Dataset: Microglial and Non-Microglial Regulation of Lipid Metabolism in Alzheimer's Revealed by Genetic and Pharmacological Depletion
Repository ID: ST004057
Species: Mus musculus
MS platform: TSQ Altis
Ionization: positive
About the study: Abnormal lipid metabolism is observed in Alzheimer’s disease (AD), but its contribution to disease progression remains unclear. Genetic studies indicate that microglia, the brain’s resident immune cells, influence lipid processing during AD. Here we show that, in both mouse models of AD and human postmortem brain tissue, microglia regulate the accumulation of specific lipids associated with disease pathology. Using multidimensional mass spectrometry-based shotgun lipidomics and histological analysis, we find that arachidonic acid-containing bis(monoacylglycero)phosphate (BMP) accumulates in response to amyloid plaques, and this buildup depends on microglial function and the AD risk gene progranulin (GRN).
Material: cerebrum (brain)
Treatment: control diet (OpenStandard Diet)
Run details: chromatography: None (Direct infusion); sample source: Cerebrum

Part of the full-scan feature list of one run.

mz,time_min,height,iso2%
727.8,6.55,2.1e5,-
703.0,6.55,1.8e5,-
643.2,6.56,2.1e5,-
963.3,6.57,2.1e5,-
636.2,6.57,1.6e5,-
623.8,6.57,1.5e5,-
668.3,6.59,1.8e5,-
640.0,6.59,1.7e5,-
691.0,6.63,2.0e5,-
892.1,6.63,1.5e5,-
868.2,6.64,2.2e5,-
609.4,6.64,2.0e5,-
686.3,6.65,1.7e5,-
704.2,6.67,1.5e5,-
896.1,6.68,1.9e5,-
620.1,6.68,1.4e5,-
663.2,6.69,2.0e5,-
995.1,6.69,1.7e5,-
668.1,6.69,1.6e5,-
635.1,6.69,1.5e5,-
929.1,6.71,1.9e5,-
997.5,6.73,1.8e5,-
644.7,6.73,1.5e5,-
922.2,6.75,2.0e5,-
883.2,6.75,2.0e5,-
918.3,6.75,2.0e5,-
611.1,6.76,2.1e5,-
641.1,6.76,1.6e5,-
878.1,6.77,2.1e5,-
881.2,6.77,1.9e5,-
728.0,6.77,1.7e5,-
920.4,6.80,2.1e5,-
607.3,6.81,1.9e5,-
611.8,6.81,1.8e5,-
624.6,6.81,1.8e5,-
650.6,6.83,1.7e5,-
639.3,6.84,2.0e5,-
684.7,6.84,1.9e5,-
635.8,6.85,1.8e5,-
713.1,6.87,1.9e5,-
885.1,6.87,1.8e5,-
882.1,6.89,2.2e5,-
703.0,6.91,2.0e5,-
